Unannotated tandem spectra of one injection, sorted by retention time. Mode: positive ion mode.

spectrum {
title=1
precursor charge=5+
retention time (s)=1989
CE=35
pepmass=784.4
mz & Relative \\
765.2 & 11 \\
943.9 & 12 \\
944.6 & 9 \\
952.3 & 4 \\
953.0 & 4 \\
956.0 & 100 \\
957.0 & 12 \\
}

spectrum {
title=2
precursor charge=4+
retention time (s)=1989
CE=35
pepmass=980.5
mz & Relative \\
912.6 & 26 \\
927.2 & 15 \\
930.1 & 14 \\
934.3 & 59 \\
935.3 & 15 \\
948.8 & 21 \\
950.5 & 15 \\
951.4 & 19 \\
955.9 & 42 \\
956.6 & 20 \\
957.7 & 16 \\
962.1 & 19 \\
1154.2 & 20 \\
1155.3 & 21 \\
1206.7 & 23 \\
1207.5 & 20 \\
1210.1 & 15 \\
1211.6 & 15 \\
1216.0 & 100 \\
1217.0 & 41 \\
1274.1 & 64 \\
1275.0 & 48 \\
}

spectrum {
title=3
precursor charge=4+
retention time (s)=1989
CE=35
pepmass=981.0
mz & Relative \\
934.1 & 100 \\
944.6 & 17 \\
948.6 & 14 \\
951.1 & 30 \\
952.3 & 28 \\
955.6 & 34 \\
956.3 & 25 \\
961.8 & 21 \\
1154.0 & 17 \\
1174.1 & 13 \\
1201.4 & 18 \\
1206.3 & 25 \\
1210.0 & 16 \\
1212.2 & 15 \\
1215.8 & 55 \\
1216.6 & 72 \\
1217.5 & 25 \\
1225.4 & 27 \\
1250.2 & 21 \\
1264.4 & 17 \\
1268.3 & 30 \\
1274.0 & 68 \\
}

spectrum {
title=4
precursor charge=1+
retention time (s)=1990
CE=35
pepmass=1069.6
mz & Relative \\
405.4 & 18 \\
423.4 & 87 \\
441.3 & 7 \\
549.4 & 6 \\
566.4 & 11 \\
567.1 & 54 \\
581.4 & 99 \\
585.0 & 13 \\
598.9 & 5 \\
599.6 & 15 \\
725.2 & 90 \\
731.1 & 8 \\
742.5 & 8 \\
743.2 & 31 \\
760.5 & 7 \\
761.2 & 5 \\
923.1 & 100 \\
981.4 & 7 \\
}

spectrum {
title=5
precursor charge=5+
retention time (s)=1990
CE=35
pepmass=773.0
mz & Relative \\
905.2 & 6 \\
924.0 & 6 \\
929.7 & 27 \\
930.5 & 8 \\
934.9 & 8 \\
937.9 & 11 \\
938.9 & 5 \\
941.6 & 100 \\
942.3 & 55 \\
943.2 & 5 \\
}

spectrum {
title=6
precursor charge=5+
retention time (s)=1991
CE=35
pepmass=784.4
mz & Relative \\
764.9 & 4 \\
944.2 & 17 \\
952.0 & 6 \\
956.1 & 100 \\
957.3 & 5 \\
}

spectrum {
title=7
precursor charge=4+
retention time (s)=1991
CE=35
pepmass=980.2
mz & Relative \\
929.8 & 23 \\
933.5 & 24 \\
934.3 & 57 \\
945.1 & 18 \\
949.1 & 23 \\
950.8 & 16 \\
952.5 & 17 \\
956.0 & 41 \\
956.9 & 20 \\
958.0 & 16 \\
1154.3 & 40 \\
1196.6 & 14 \\
1202.1 & 17 \\
1206.8 & 17 \\
1216.1 & 100 \\
1217.0 & 47 \\
1218.0 & 20 \\
1225.5 & 15 \\
1268.2 & 26 \\
1269.3 & 19 \\
1273.8 & 54 \\
1274.8 & 61 \\
}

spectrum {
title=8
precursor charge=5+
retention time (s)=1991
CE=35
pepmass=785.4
mz & Relative \\
765.1 & 6 \\
944.2 & 21 \\
951.6 & 4 \\
952.6 & 5 \\
955.4 & 11 \\
956.3 & 100 \\
}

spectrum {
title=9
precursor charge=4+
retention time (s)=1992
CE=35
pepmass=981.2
mz & Relative \\
927.4 & 11 \\
929.8 & 11 \\
934.2 & 60 \\
935.1 & 15 \\
942.2 & 10 \\
944.7 & 10 \\
951.1 & 12 \\
952.0 & 15 \\
956.0 & 41 \\
957.1 & 22 \\
958.3 & 13 \\
1154.3 & 29 \\
1183.3 & 14 \\
1206.8 & 18 \\
1207.5 & 11 \\
1210.0 & 11 \\
1212.5 & 13 \\
1216.1 & 100 \\
1217.0 & 32 \\
1258.0 & 12 \\
1274.0 & 42 \\
1274.8 & 34 \\
}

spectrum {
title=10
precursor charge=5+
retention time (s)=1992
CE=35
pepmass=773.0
mz & Relative \\
753.8 & 11 \\
904.9 & 4 \\
929.8 & 38 \\
930.7 & 6 \\
934.4 & 4 \\
935.3 & 4 \\
938.0 & 7 \\
941.5 & 74 \\
942.2 & 100 \\
}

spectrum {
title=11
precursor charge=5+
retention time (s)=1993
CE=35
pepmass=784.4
mz & Relative \\
765.0 & 8 \\
919.1 & 4 \\
943.9 & 16 \\
944.7 & 8 \\
952.5 & 7 \\
955.4 & 7 \\
956.2 & 100 \\
}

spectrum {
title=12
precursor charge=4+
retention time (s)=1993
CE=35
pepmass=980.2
mz & Relative \\
927.0 & 22 \\
929.6 & 24 \\
933.6 & 32 \\
934.3 & 77 \\
948.9 & 25 \\
952.0 & 30 \\
955.6 & 23 \\
956.4 & 27 \\
1153.8 & 37 \\
1183.1 & 27 \\
1201.7 & 26 \\
1206.1 & 30 \\
1207.0 & 62 \\
1207.8 & 31 \\
1212.1 & 26 \\
1215.9 & 97 \\
1216.6 & 98 \\
1258.4 & 41 \\
1259.8 & 23 \\
1274.0 & 100 \\
1274.7 & 54 \\
1275.4 & 24 \\
}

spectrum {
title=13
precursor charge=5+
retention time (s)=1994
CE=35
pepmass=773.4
mz & Relative \\
753.9 & 19 \\
905.0 & 9 \\
905.7 & 5 \\
923.8 & 7 \\
929.3 & 8 \\
930.0 & 27 \\
934.6 & 6 \\
938.0 & 16 \\
941.6 & 95 \\
942.3 & 100 \\
}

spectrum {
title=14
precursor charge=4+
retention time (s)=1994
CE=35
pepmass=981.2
mz & Relative \\
927.4 & 33 \\
934.1 & 100 \\
935.2 & 23 \\
936.9 & 20 \\
951.2 & 27 \\
956.0 & 67 \\
957.3 & 15 \\
1153.9 & 32 \\
1154.8 & 25 \\
1183.3 & 17 \\
1206.4 & 25 \\
1207.1 & 30 \\
1210.7 & 25 \\
1211.7 & 21 \\
1216.0 & 80 \\
1216.7 & 54 \\
1217.6 & 23 \\
1225.4 & 25 \\
1265.2 & 19 \\
1268.4 & 35 \\
1274.2 & 97 \\
1274.9 & 51 \\
}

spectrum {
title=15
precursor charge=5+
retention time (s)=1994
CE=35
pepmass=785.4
mz & Relative \\
765.2 & 16 \\
919.2 & 6 \\
938.2 & 7 \\
943.7 & 9 \\
944.5 & 30 \\
948.7 & 4 \\
949.5 & 4 \\
951.5 & 7 \\
952.8 & 10 \\
955.8 & 100 \\
956.6 & 89 \\
}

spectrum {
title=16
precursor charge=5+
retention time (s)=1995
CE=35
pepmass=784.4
mz & Relative \\
765.1 & 9 \\
943.9 & 23 \\
944.9 & 5 \\
949.2 & 5 \\
951.8 & 5 \\
952.8 & 7 \\
956.1 & 100 \\
}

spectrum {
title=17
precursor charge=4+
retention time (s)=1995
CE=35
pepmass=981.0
mz & Relative \\
927.4 & 23 \\
930.3 & 17 \\
934.3 & 69 \\
935.0 & 28 \\
943.9 & 19 \\
947.7 & 14 \\
948.8 & 15 \\
951.0 & 22 \\
951.6 & 15 \\
955.9 & 46 \\
956.9 & 22 \\
1154.0 & 20 \\
1201.7 & 19 \\
1206.5 & 27 \\
1207.3 & 24 \\
1209.9 & 16 \\
1215.9 & 100 \\
1216.9 & 58 \\
1258.6 & 16 \\
1268.2 & 33 \\
1273.9 & 47 \\
1274.6 & 55 \\
}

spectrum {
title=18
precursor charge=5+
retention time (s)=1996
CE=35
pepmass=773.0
mz & Relative \\
753.6 & 9 \\
905.2 & 12 \\
916.9 & 4 \\
923.8 & 5 \\
924.7 & 5 \\
929.7 & 22 \\
930.5 & 11 \\
934.5 & 10 \\
937.2 & 7 \\
938.0 & 6 \\
938.7 & 6 \\
941.5 & 89 \\
942.2 & 100 \\
}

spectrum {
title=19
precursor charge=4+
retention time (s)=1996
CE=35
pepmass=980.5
mz & Relative \\
929.8 & 21 \\
934.0 & 31 \\
934.7 & 31 \\
950.1 & 16 \\
951.2 & 26 \\
955.8 & 64 \\
957.1 & 32 \\
1132.8 & 17 \\
1154.3 & 31 \\
1170.2 & 11 \\
1198.3 & 12 \\
1206.7 & 28 \\
1207.7 & 13 \\
1210.2 & 11 \\
1211.2 & 14 \\
1216.0 & 100 \\
1216.9 & 45 \\
1257.9 & 14 \\
1264.9 & 19 \\
1269.2 & 16 \\
1274.1 & 54 \\
1275.0 & 22 \\
}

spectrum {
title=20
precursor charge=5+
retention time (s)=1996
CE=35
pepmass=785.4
mz & Relative \\
765.1 & 16 \\
919.4 & 6 \\
938.3 & 5 \\
944.1 & 37 \\
945.0 & 7 \\
951.5 & 4 \\
952.2 & 10 \\
955.8 & 100 \\
956.5 & 67 \\
957.4 & 7 \\
}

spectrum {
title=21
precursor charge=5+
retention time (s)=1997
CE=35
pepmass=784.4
mz & Relative \\
764.7 & 6 \\
765.4 & 4 \\
943.8 & 19 \\
944.6 & 10 \\
951.6 & 7 \\
952.4 & 6 \\
955.9 & 100 \\
956.8 & 38 \\
}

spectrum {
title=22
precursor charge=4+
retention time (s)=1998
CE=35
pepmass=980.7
mz & Relative \\
927.4 & 33 \\
930.2 & 17 \\
934.0 & 46 \\
934.7 & 46 \\
950.9 & 20 \\
951.7 & 21 \\
955.9 & 63 \\
957.5 & 43 \\
1183.0 & 20 \\
1196.7 & 17 \\
1201.5 & 28 \\
1203.4 & 17 \\
1206.3 & 25 \\
1207.1 & 28 \\
1216.0 & 100 \\
1216.9 & 85 \\
1226.0 & 16 \\
1258.3 & 20 \\
1265.2 & 19 \\
1268.7 & 19 \\
1274.0 & 87 \\
1275.3 & 26 \\
}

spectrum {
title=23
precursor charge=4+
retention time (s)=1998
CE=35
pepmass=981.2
mz & Relative \\
927.1 & 20 \\
929.9 & 20 \\
934.2 & 55 \\
934.9 & 25 \\
949.0 & 15 \\
951.5 & 35 \\
956.1 & 64 \\
956.9 & 15 \\
962.2 & 15 \\
1154.8 & 15 \\
1183.5 & 16 \\
1201.3 & 16 \\
1206.3 & 20 \\
1207.3 & 25 \\
1215.7 & 49 \\
1216.6 & 100 \\
1217.5 & 21 \\
1258.1 & 17 \\
1258.8 & 18 \\
1268.6 & 22 \\
1274.1 & 64 \\
1274.9 & 19 \\
}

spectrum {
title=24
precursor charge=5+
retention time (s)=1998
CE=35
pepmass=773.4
mz & Relative \\
753.3 & 4 \\
905.2 & 5 \\
929.6 & 13 \\
930.3 & 9 \\
934.9 & 4 \\
937.1 & 5 \\
938.2 & 5 \\
941.2 & 12 \\
942.0 & 100 \\
}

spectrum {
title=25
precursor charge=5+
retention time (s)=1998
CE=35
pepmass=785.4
mz & Relative \\
765.0 & 15 \\
905.5 & 5 \\
919.4 & 6 \\
938.4 & 7 \\
943.9 & 20 \\
944.6 & 15 \\
951.4 & 7 \\
952.5 & 10 \\
955.8 & 100 \\
956.6 & 80 \\
}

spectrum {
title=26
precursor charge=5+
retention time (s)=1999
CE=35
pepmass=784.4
mz & Relative \\
765.2 & 7 \\
919.5 & 6 \\
944.2 & 19 \\
952.2 & 5 \\
952.9 & 5 \\
956.2 & 100 \\
}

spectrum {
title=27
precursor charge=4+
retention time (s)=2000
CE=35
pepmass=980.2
mz & Relative \\
927.7 & 13 \\
929.5 & 23 \\
934.2 & 100 \\
951.7 & 17 \\
956.2 & 45 \\
1153.7 & 14 \\
1154.5 & 16 \\
1170.3 & 15 \\
1183.6 & 14 \\
1184.4 & 13 \\
1206.6 & 29 \\
1210.8 & 13 \\
1215.8 & 62 \\
1216.5 & 87 \\
1217.4 & 34 \\
1225.1 & 16 \\
1258.2 & 14 \\
1264.7 & 17 \\
1267.9 & 13 \\
1273.9 & 44 \\
1274.5 & 56 \\
1275.2 & 13 \\
}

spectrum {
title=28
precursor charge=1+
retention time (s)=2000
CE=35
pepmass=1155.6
mz & Relative \\
405.6 & 15 \\
406.8 & 9 \\
423.4 & 100 \\
441.3 & 26 \\
566.9 & 53 \\
581.3 & 32 \\
585.1 & 45 \\
599.4 & 20 \\
725.3 & 73 \\
730.9 & 13 \\
743.1 & 52 \\
810.8 & 19 \\
812.1 & 11 \\
966.5 & 25 \\
980.8 & 56 \\
981.5 & 17 \\
982.3 & 49 \\
990.9 & 42 \\
1008.9 & 39 \\
1030.6 & 13 \\
1093.2 & 9 \\
1097.7 & 10 \\
}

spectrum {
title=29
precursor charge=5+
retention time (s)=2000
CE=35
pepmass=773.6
mz & Relative \\
753.6 & 11 \\
905.1 & 8 \\
924.1 & 6 \\
929.5 & 16 \\
930.1 & 13 \\
930.8 & 6 \\
934.6 & 8 \\
938.2 & 8 \\
939.0 & 5 \\
941.5 & 100 \\
942.3 & 96 \\
}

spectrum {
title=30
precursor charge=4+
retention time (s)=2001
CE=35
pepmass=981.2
mz & Relative \\
919.8 & 14 \\
927.2 & 16 \\
933.9 & 41 \\
934.6 & 61 \\
944.8 & 13 \\
948.8 & 13 \\
951.7 & 20 \\
955.8 & 45 \\
956.7 & 28 \\
961.8 & 17 \\
1153.9 & 35 \\
1155.1 & 21 \\
1182.8 & 15 \\
1206.4 & 36 \\
1207.2 & 40 \\
1210.7 & 20 \\
1212.0 & 18 \\
1215.9 & 100 \\
1216.8 & 86 \\
1268.2 & 27 \\
1273.5 & 23 \\
1274.3 & 65 \\
}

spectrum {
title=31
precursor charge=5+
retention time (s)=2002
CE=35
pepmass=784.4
mz & Relative \\
765.0 & 9 \\
919.7 & 5 \\
937.8 & 5 \\
938.7 & 4 \\
944.0 & 29 \\
944.8 & 9 \\
948.8 & 5 \\
951.8 & 5 \\
952.6 & 7 \\
955.8 & 72 \\
956.5 & 100 \\
}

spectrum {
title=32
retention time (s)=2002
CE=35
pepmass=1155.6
mz & Relative \\
404.9 & 10 \\
405.6 & 37 \\
423.4 & 100 \\
441.4 & 29 \\
567.0 & 38 \\
580.8 & 12 \\
581.4 & 73 \\
585.3 & 39 \\
713.2 & 16 \\
725.1 & 67 \\
731.0 & 42 \\
742.1 & 11 \\
743.2 & 29 \\
760.3 & 11 \\
810.5 & 10 \\
907.2 & 12 \\
967.3 & 30 \\
980.9 & 57 \\
982.0 & 71 \\
990.7 & 23 \\
991.3 & 35 \\
1008.7 & 45 \\
}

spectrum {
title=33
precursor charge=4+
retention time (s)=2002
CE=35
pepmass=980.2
mz & Relative \\
929.5 & 18 \\
932.1 & 13 \\
933.9 & 64 \\
934.7 & 44 \\
944.7 & 13 \\
951.3 & 24 \\
952.4 & 15 \\
956.0 & 62 \\
1154.1 & 29 \\
1154.9 & 15 \\
1171.3 & 13 \\
1201.7 & 29 \\
1207.2 & 31 \\
1213.4 & 15 \\
1216.0 & 100 \\
1216.9 & 55 \\
1219.4 & 13 \\
1249.3 & 14 \\
1257.9 & 12 \\
1265.2 & 17 \\
1273.8 & 51 \\
1274.7 & 41 \\
}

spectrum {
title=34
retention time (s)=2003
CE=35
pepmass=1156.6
mz & Relative \\
405.5 & 29 \\
406.8 & 9 \\
423.4 & 100 \\
441.3 & 33 \\
549.1 & 13 \\
566.8 & 41 \\
567.6 & 11 \\
581.4 & 71 \\
582.2 & 8 \\
585.0 & 73 \\
599.2 & 15 \\
725.0 & 50 \\
731.0 & 21 \\
742.3 & 8 \\
743.0 & 42 \\
760.6 & 12 \\
811.5 & 6 \\
980.5 & 24 \\
981.3 & 6 \\
991.0 & 30 \\
992.2 & 8 \\
1009.0 & 59 \\
}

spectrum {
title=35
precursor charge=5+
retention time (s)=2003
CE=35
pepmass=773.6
mz & Relative \\
753.7 & 13 \\
904.8 & 6 \\
905.5 & 4 \\
923.8 & 4 \\
929.4 & 12 \\
930.2 & 23 \\
934.2 & 4 \\
935.0 & 5 \\
938.1 & 9 \\
941.4 & 46 \\
942.1 & 100 \\
}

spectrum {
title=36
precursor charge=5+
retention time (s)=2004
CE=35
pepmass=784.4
mz & Relative \\
765.1 & 8 \\
944.0 & 17 \\
948.6 & 4 \\
955.4 & 6 \\
956.2 & 100 \\
}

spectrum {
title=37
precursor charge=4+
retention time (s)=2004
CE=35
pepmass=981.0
mz & Relative \\
909.8 & 15 \\
929.7 & 13 \\
934.2 & 74 \\
944.3 & 15 \\
949.4 & 14 \\
954.7 & 15 \\
955.8 & 39 \\
956.5 & 31 \\
957.4 & 15 \\
962.0 & 16 \\
1153.9 & 17 \\
1154.9 & 32 \\
1206.7 & 37 \\
1207.5 & 16 \\
1210.4 & 13 \\
1212.2 & 19 \\
1215.9 & 100 \\
1216.8 & 31 \\
1217.5 & 22 \\
1258.3 & 15 \\
1273.6 & 13 \\
1274.5 & 60 \\
}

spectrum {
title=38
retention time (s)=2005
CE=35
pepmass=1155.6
mz & Relative \\
405.5 & 20 \\
406.8 & 8 \\
423.4 & 100 \\
567.0 & 28 \\
581.4 & 75 \\
585.1 & 45 \\
599.5 & 18 \\
617.3 & 11 \\
725.1 & 58 \\
731.0 & 19 \\
743.0 & 38 \\
761.3 & 10 \\
833.1 & 8 \\
967.2 & 10 \\
967.8 & 9 \\
980.8 & 34 \\
981.8 & 53 \\
990.6 & 24 \\
991.2 & 25 \\
1009.1 & 21 \\
1089.5 & 10 \\
1128.0 & 8 \\
}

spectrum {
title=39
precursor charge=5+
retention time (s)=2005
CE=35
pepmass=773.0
mz & Relative \\
753.6 & 12 \\
904.7 & 7 \\
905.6 & 5 \\
924.1 & 6 \\
930.0 & 34 \\
934.7 & 9 \\
937.6 & 5 \\
938.4 & 9 \\
941.6 & 100 \\
942.3 & 77 \\
}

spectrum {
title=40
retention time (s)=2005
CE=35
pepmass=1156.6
mz & Relative \\
405.4 & 34 \\
423.4 & 100 \\
441.3 & 23 \\
567.1 & 43 \\
568.1 & 9 \\
581.4 & 95 \\
582.2 & 12 \\
584.8 & 50 \\
585.5 & 12 \\
599.4 & 17 \\
725.1 & 72 \\
731.0 & 31 \\
742.5 & 9 \\
743.2 & 42 \\
761.1 & 16 \\
833.4 & 9 \\
980.6 & 46 \\
981.7 & 14 \\
990.8 & 41 \\
991.7 & 8 \\
1008.4 & 11 \\
1009.1 & 61 \\
}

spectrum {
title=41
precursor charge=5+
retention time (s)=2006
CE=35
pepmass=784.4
mz & Relative \\
765.0 & 8 \\
765.6 & 4 \\
919.2 & 5 \\
938.5 & 5 \\
943.8 & 14 \\
944.5 & 14 \\
951.9 & 5 \\
952.7 & 6 \\
955.5 & 18 \\
956.3 & 100 \\
}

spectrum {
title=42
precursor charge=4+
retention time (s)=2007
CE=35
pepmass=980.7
mz & Relative \\
906.1 & 17 \\
929.7 & 23 \\
933.8 & 52 \\
934.4 & 82 \\
949.1 & 17 \\
951.2 & 34 \\
952.1 & 19 \\
955.5 & 27 \\
956.3 & 55 \\
957.4 & 22 \\
1153.8 & 36 \\
1154.7 & 39 \\
1201.2 & 22 \\
1206.6 & 41 \\
1207.6 & 24 \\
1212.1 & 20 \\
1215.9 & 100 \\
1216.7 & 80 \\
1265.6 & 19 \\
1268.2 & 35 \\
1274.1 & 62 \\
1274.9 & 63 \\
}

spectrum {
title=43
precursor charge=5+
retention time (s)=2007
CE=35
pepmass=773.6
mz & Relative \\
753.6 & 8 \\
929.4 & 12 \\
930.1 & 17 \\
935.0 & 4 \\
937.4 & 7 \\
941.2 & 16 \\
942.1 & 100 \\
}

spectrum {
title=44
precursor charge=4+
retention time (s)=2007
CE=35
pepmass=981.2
mz & Relative \\
909.9 & 20 \\
927.0 & 19 \\
929.5 & 23 \\
934.2 & 90 \\
935.2 & 18 \\
938.0 & 17 \\
949.1 & 22 \\
951.3 & 30 \\
955.8 & 63 \\
956.5 & 40 \\
1154.2 & 32 \\
1170.7 & 18 \\
1201.5 & 21 \\
1206.6 & 40 \\
1207.3 & 18 \\
1210.7 & 17 \\
1215.9 & 96 \\
1216.8 & 77 \\
1225.2 & 24 \\
1258.8 & 19 \\
1273.9 & 100 \\
1275.0 & 39 \\
}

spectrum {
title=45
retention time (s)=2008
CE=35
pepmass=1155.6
mz & Relative \\
423.5 & 85 \\
441.4 & 42 \\
567.3 & 74 \\
581.4 & 27 \\
584.4 & 25 \\
585.1 & 36 \\
599.5 & 27 \\
725.2 & 66 \\
731.1 & 16 \\
743.0 & 26 \\
761.1 & 13 \\
811.2 & 18 \\
814.8 & 17 \\
954.5 & 13 \\
955.8 & 26 \\
966.5 & 41 \\
967.2 & 88 \\
973.6 & 13 \\
980.6 & 100 \\
981.9 & 85 \\
990.6 & 28 \\
1110.3 & 19 \\
}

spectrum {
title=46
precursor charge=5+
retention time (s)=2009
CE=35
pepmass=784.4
mz & Relative \\
764.9 & 8 \\
765.5 & 5 \\
905.8 & 4 \\
909.4 & 5 \\
919.3 & 5 \\
938.4 & 10 \\
943.9 & 32 \\
944.7 & 13 \\
949.4 & 5 \\
952.0 & 14 \\
953.1 & 5 \\
955.8 & 100 \\
956.5 & 69 \\
}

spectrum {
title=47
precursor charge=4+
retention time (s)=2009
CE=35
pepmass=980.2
mz & Relative \\
927.4 & 20 \\
930.5 & 14 \\
934.3 & 100 \\
948.7 & 19 \\
949.4 & 13 \\
951.4 & 34 \\
952.3 & 21 \\
955.4 & 15 \\
956.1 & 30 \\
957.3 & 19 \\
1153.9 & 30 \\
1183.1 & 19 \\
1201.8 & 14 \\
1206.8 & 43 \\
1207.8 & 20 \\
1211.2 & 13 \\
1215.8 & 67 \\
1216.4 & 62 \\
1217.2 & 66 \\
1274.1 & 71 \\
1274.8 & 34 \\
1275.6 & 13 \\
}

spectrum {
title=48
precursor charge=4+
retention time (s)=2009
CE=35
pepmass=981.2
mz & Relative \\
926.9 & 26 \\
929.6 & 24 \\
934.1 & 73 \\
934.8 & 36 \\
949.0 & 22 \\
955.5 & 30 \\
956.2 & 71 \\
961.9 & 37 \\
1154.0 & 23 \\
1154.6 & 26 \\
1201.4 & 21 \\
1206.4 & 29 \\
1207.3 & 60 \\
1212.1 & 18 \\
1215.8 & 78 \\
1216.7 & 100 \\
1225.3 & 18 \\
1258.2 & 23 \\
1269.0 & 23 \\
1273.9 & 58 \\
1274.6 & 50 \\
1275.2 & 21 \\
}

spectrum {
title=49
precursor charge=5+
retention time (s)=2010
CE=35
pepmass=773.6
mz & Relative \\
753.4 & 4 \\
754.2 & 5 \\
929.8 & 18 \\
930.6 & 6 \\
938.3 & 5 \\
941.2 & 6 \\
942.0 & 100 \\
}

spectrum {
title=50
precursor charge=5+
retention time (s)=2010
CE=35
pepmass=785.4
mz & Relative \\
765.0 & 12 \\
919.2 & 5 \\
938.2 & 7 \\
943.7 & 15 \\
944.4 & 17 \\
949.1 & 4 \\
952.3 & 9 \\
955.7 & 60 \\
956.4 & 100 \\
}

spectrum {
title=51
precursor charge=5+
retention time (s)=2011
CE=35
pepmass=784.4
mz & Relative \\
765.0 & 12 \\
919.6 & 6 \\
938.3 & 7 \\
943.9 & 21 \\
944.6 & 13 \\
949.1 & 4 \\
951.3 & 6 \\
952.3 & 9 \\
955.8 & 100 \\
956.5 & 67 \\
}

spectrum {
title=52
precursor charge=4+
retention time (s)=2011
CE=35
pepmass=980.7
mz & Relative \\
909.1 & 26 \\
927.3 & 29 \\
929.7 & 19 \\
934.2 & 86 \\
935.1 & 34 \\
937.4 & 23 \\
951.2 & 24 \\
955.7 & 58 \\
1154.0 & 48 \\
1154.9 & 23 \\
1182.8 & 24 \\
1200.8 & 29 \\
1206.6 & 37 \\
1207.4 & 23 \\
1212.2 & 21 \\
1213.1 & 20 \\
1215.9 & 100 \\
1216.8 & 84 \\
1257.6 & 21 \\
1265.7 & 22 \\
1274.2 & 80 \\
1274.9 & 27 \\
}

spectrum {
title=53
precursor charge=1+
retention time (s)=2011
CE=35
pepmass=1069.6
mz & Relative \\
393.4 & 4 \\
405.5 & 15 \\
423.5 & 100 \\
441.4 & 35 \\
537.2 & 5 \\
549.3 & 16 \\
567.1 & 63 \\
581.4 & 71 \\
585.1 & 12 \\
599.4 & 22 \\
617.3 & 6 \\
712.9 & 4 \\
725.1 & 51 \\
730.6 & 4 \\
731.3 & 7 \\
742.6 & 11 \\
743.2 & 23 \\
760.9 & 10 \\
922.5 & 5 \\
923.2 & 91 \\
967.2 & 5 \\
980.8 & 6 \\
}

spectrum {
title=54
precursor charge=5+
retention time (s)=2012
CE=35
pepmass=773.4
mz & Relative \\
753.7 & 9 \\
923.9 & 4 \\
929.6 & 10 \\
930.4 & 10 \\
938.3 & 6 \\
941.0 & 5 \\
941.9 & 100 \\
}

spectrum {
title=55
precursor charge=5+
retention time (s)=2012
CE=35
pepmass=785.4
mz & Relative \\
764.9 & 6 \\
944.0 & 13 \\
944.8 & 7 \\
952.1 & 7 \\
955.4 & 9 \\
956.3 & 100 \\
}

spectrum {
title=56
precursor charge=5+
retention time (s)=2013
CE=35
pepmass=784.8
mz & Relative \\
765.1 & 8 \\
919.1 & 6 \\
938.0 & 5 \\
944.2 & 34 \\
949.1 & 4 \\
951.5 & 5 \\
952.5 & 7 \\
955.6 & 29 \\
956.3 & 100 \\
}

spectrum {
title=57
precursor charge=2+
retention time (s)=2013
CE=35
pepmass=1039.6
mz & Relative \\
365.3 & 13 \\
423.3 & 99 \\
441.4 & 6 \\
567.0 & 61 \\
581.4 & 100 \\
585.0 & 24 \\
713.4 & 11 \\
724.8 & 43 \\
725.5 & 48 \\
730.7 & 25 \\
731.4 & 9 \\
742.6 & 22 \\
743.2 & 26 \\
874.9 & 12 \\
892.9 & 20 \\
907.0 & 17 \\
967.6 & 14 \\
981.7 & 10 \\
1012.2 & 7 \\
1215.9 & 7 \\
1317.1 & 7 \\
1319.1 & 8 \\
}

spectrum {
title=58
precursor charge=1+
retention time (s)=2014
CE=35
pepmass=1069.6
mz & Relative \\
405.5 & 18 \\
422.9 & 5 \\
423.5 & 99 \\
441.3 & 23 \\
537.1 & 5 \\
549.3 & 14 \\
567.0 & 69 \\
581.4 & 67 \\
584.6 & 5 \\
585.2 & 12 \\
587.4 & 4 \\
599.3 & 28 \\
617.4 & 7 \\
713.2 & 5 \\
725.1 & 79 \\
731.2 & 6 \\
743.0 & 30 \\
760.8 & 13 \\
907.1 & 7 \\
923.1 & 100 \\
1025.4 & 5 \\
}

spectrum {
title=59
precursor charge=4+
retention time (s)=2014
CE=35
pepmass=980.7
mz & Relative \\
922.8 & 33 \\
927.5 & 33 \\
930.1 & 34 \\
934.3 & 81 \\
948.8 & 38 \\
952.1 & 26 \\
956.1 & 94 \\
957.1 & 26 \\
961.4 & 37 \\
1154.2 & 54 \\
1183.3 & 22 \\
1206.9 & 71 \\
1211.5 & 27 \\
1212.7 & 37 \\
1216.0 & 100 \\
1216.8 & 79 \\
1217.4 & 24 \\
1265.1 & 24 \\
1265.9 & 24 \\
1268.2 & 41 \\
1273.9 & 70 \\
1274.7 & 96 \\
}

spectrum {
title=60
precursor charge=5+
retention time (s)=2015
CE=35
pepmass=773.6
mz & Relative \\
753.7 & 10 \\
904.9 & 4 \\
929.5 & 8 \\
930.2 & 19 \\
934.7 & 4 \\
938.1 & 6 \\
941.3 & 15 \\
942.0 & 100 \\
}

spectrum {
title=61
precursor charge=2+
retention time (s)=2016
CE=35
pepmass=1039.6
mz & Relative \\
365.5 & 9 \\
405.5 & 16 \\
423.5 & 100 \\
441.3 & 10 \\
549.2 & 7 \\
566.5 & 7 \\
567.2 & 36 \\
581.4 & 72 \\
584.8 & 24 \\
585.4 & 10 \\
599.2 & 11 \\
713.4 & 6 \\
725.2 & 73 \\
730.9 & 16 \\
743.1 & 36 \\
761.1 & 12 \\
874.8 & 7 \\
889.2 & 9 \\
893.1 & 11 \\
906.5 & 5 \\
907.1 & 16 \\
980.3 & 4 \\
}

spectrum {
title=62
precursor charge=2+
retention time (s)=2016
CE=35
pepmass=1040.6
mz & Relative \\
365.3 & 6 \\
405.4 & 15 \\
423.4 & 87 \\
441.3 & 11 \\
549.3 & 7 \\
567.0 & 60 \\
581.4 & 67 \\
584.8 & 30 \\
599.3 & 15 \\
677.4 & 4 \\
717.1 & 5 \\
725.1 & 100 \\
731.0 & 36 \\
742.4 & 20 \\
743.2 & 45 \\
761.1 & 16 \\
863.0 & 10 \\
874.6 & 8 \\
888.9 & 8 \\
893.1 & 16 \\
907.0 & 10 \\
}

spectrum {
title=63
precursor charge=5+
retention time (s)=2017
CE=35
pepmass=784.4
mz & Relative \\
765.0 & 9 \\
919.3 & 5 \\
944.0 & 18 \\
944.7 & 10 \\
948.9 & 4 \\
951.9 & 8 \\
952.7 & 7 \\
955.5 & 15 \\
956.3 & 100 \\
}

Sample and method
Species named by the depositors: Glycine max
Acquired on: LTQ-FT (Thermo Fisher Scientific)
Sample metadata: tissue: green seed; organism: Glycine max; cultivar: Kamogawashichiri
Title: Comparison of seed metabolites among soybean varieties
